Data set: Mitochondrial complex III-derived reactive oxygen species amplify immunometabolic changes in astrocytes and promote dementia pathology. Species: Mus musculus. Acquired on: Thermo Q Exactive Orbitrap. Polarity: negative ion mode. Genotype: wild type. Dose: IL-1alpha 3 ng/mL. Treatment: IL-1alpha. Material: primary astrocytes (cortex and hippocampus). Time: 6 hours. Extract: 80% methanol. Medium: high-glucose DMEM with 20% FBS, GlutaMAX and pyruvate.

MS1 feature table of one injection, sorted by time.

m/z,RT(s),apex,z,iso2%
131.082,873,3.5e5,1,-
254.904,873,3.2e5,-,-
218.944,873,8.8e4,-,-
336.867,873,7.8e4,-,-
197.885,873,5.2e4,-,-
412.860,873,4.9e4,-,-
216.918,874,3.5e5,-,-
260.953,874,3.1e4,-,-
255.903,874,3.0e4,-,-
272.914,876,2.1e5,-,-
252.915,876,1.9e5,-,-
238.901,876,4.6e4,-,-
236.893,876,4.6e4,-,-
354.061,876,2.9e4,-,-
298.909,876,2.8e4,-,-
72.009,876,2.7e4,-,-
140.967,876,2.6e4,-,-
128.040,876,2.5e4,-,-
138.971,877,3.5e5,-,-
200.986,877,2.9e5,1,-
270.925,877,2.5e5,-,-
348.902,877,6.8e4,-,-
332.881,877,4.0e4,-,-
330.892,877,3.2e4,-,-
192.911,877,3.2e4,-,-
336.877,878,5.6e4,-,-
721.881,878,4.3e4,-,-
352.958,878,4.3e4,-,-
282.981,878,3.3e4,-,-
194.901,878,2.6e4,-,-
196.903,878,2.3e4,-,-
601.921,880,1.4e5,-,-
254.991,880,6.0e4,-,-
359.002,880,5.8e4,-,-
260.474,880,4.9e4,-,-
503.959,880,4.5e4,-,-
200.961,880,3.5e4,-,-
193.952,880,2.3e4,-,-
282.479,881,2.0e5,-,-
269.458,881,5.4e4,-,-
300.959,881,4.9e4,2,-
309.167,881,2.7e4,-,-
149.061,881,2.7e4,-,-
251.469,882,3.7e5,2,-
402.010,882,1.4e5,-,-
699.899,882,8.1e4,-,-
623.904,882,6.9e4,-,-
585.949,882,5.7e4,-,-
252.468,882,4.5e4,-,-
579.954,882,4.4e4,-,-
290.967,882,3.9e4,-,-
363.034,882,3.7e4,-,-
330.952,883,4.5e4,-,-
602.925,883,3.3e4,-,-
374.959,883,3.1e4,-,-
110.036,883,2.3e4,-,-
169.098,883,2.3e4,-,-
300.458,885,2.0e5,-,-
296.982,885,3.3e4,-,-
191.011,886,3.4e5,1,-
372.970,886,2.3e5,-,-
184.954,886,9.9e4,-,-
187.010,886,7.7e4,-,-
293.997,887,1.9e5,-,-
141.019,887,9.3e4,-,-
217.016,887,4.8e4,-,-
254.999,887,4.7e4,-,-
312.942,887,4.5e4,-,-
532.828,887,4.2e4,-,-
193.071,887,2.8e4,-,-
134.036,887,2.7e4,-,-
183.041,887,2.5e4,-,-
332.960,887,2.3e4,-,-
168.999,889,3.5e5,1,17
506.919,889,5.0e4,-,-
241.217,889,2.9e4,-,-
250.986,889,2.9e4,-,-
121.039,889,2.8e4,-,-
155.035,889,2.7e4,-,-
127.076,889,2.5e4,-,-
310.966,890,2.0e5,1,14
408.942,890,1.1e5,-,-
290.945,890,9.2e4,-,-
213.001,890,5.7e4,-,-
408.955,890,4.3e4,-,-
450.948,890,3.5e4,-,-
229.020,890,3.2e4,-,-
392.956,890,2.8e4,-,-
191.029,891,3.1e5,1,-
310.978,891,1.2e5,-,-
156.912,891,1.1e5,-,-
332.948,891,9.9e4,-,-
373.971,891,3.3e4,-,-
355.000,891,2.6e4,-,-
430.924,892,5.6e4,-,-
371.974,892,5.5e4,-,-
138.056,892,3.5e4,-,-
116.043,892,2.7e4,-,-
200.056,892,2.5e4,-,-
452.906,892,2.3e4,-,-
85.029,894,2.9e5,-,-
268.997,894,6.0e4,-,-
114.936,894,4.8e4,-,-
458.947,894,3.8e4,-,-
169.098,894,2.3e4,-,-
191.034,895,6.5e4,-,-
282.029,895,3.9e4,-,-
204.026,895,3.7e4,-,-
316.890,895,3.1e4,-,-
510.845,895,2.9e4,-,-
225.999,896,6.4e4,-,-
96.972,896,3.8e4,-,-
220.971,896,3.2e4,-,-
145.025,896,2.6e4,-,-
181.062,896,2.5e4,-,-
128.040,896,2.4e4,-,-
360.970,898,3.9e4,-,-
239.982,898,3.7e4,-,-
494.818,898,2.5e4,-,-
190.949,899,5.4e4,-,-
258.926,899,4.2e4,-,-
454.839,899,2.9e4,-,-
157.006,899,2.4e4,-,-
314.905,900,2.9e5,-,-
276.937,900,1.9e5,-,-
292.923,900,1.5e5,-,-
412.869,900,1.4e5,-,-
336.887,900,1.3e5,-,-
412.882,900,1.0e5,-,-
368.999,900,6.5e4,-,-
280.909,900,3.5e4,-,-
196.950,900,3.0e4,-,-
330.879,900,2.3e4,-,-
262.056,900,2.2e4,-,-
434.851,901,1.0e5,-,-
404.053,901,3.2e4,-,-
330.913,901,2.2e4,-,-
278.934,903,2.6e4,-,-
175.025,904,6.9e4,-,-
356.861,904,5.0e4,-,-
308.057,904,2.9e4,-,-
279.072,904,2.5e4,-,-
334.879,905,7.3e4,-,-
304.060,905,3.3e4,-,-
178.051,905,2.3e4,-,-
554.811,905,2.3e4,-,-
205.035,907,7.3e4,-,-
217.003,907,6.9e4,-,-
276.895,907,5.0e4,-,-
338.048,907,4.9e4,-,-
176.944,907,3.9e4,-,-
374.914,907,3.0e4,-,-
159.103,907,2.5e4,-,-
272.894,907,2.5e4,-,-
358.869,907,2.4e4,-,-
380.922,908,4.0e4,-,-
456.833,908,4.0e4,-,-
365.031,908,3.0e4,-,-
298.919,909,9.5e4,-,-
298.931,909,9.5e4,-,-
410.880,909,6.8e4,-,-
215.981,909,6.2e4,-,-
434.864,909,5.8e4,-,-
304.188,909,5.4e4,-,-
320.971,909,3.3e4,-,-
353.004,909,2.6e4,-,-
230.151,909,2.6e4,-,-
156.912,910,1.2e5,-,-
396.895,910,6.5e4,-,-
358.940,910,4.4e4,-,-
456.847,910,2.9e4,-,-
149.994,910,2.7e4,-,-
244.997,912,7.8e4,-,-
175.946,912,5.3e4,-,-
432.970,913,1.2e5,-,-
191.088,913,2.7e4,-,-
396.854,913,2.5e4,-,-
263.041,914,3.1e4,-,-
304.078,914,2.7e4,-,-
262.961,914,2.6e4,-,-
238.910,916,3.5e4,-,-
197.057,916,2.3e4,-,-
370.020,917,9.6e4,-,-
418.877,917,3.7e4,-,-
272.924,917,2.7e4,-,-
171.041,917,2.3e4,-,-
294.905,917,2.3e4,-,-
432.862,918,2.7e4,-,-
486.080,920,6.6e4,-,-
584.058,920,5.5e4,-,-
562.074,920,4.0e4,-,-
246.062,920,2.2e4,-,-
314.880,921,1.1e5,-,-
236.902,921,6.8e4,-,-
180.030,921,2.7e4,-,-
274.872,922,1.4e5,-,-
185.057,922,2.5e4,-,-
254.920,922,2.3e4,-,-
301.984,923,1.5e5,-,-
289.461,923,3.8e4,-,-
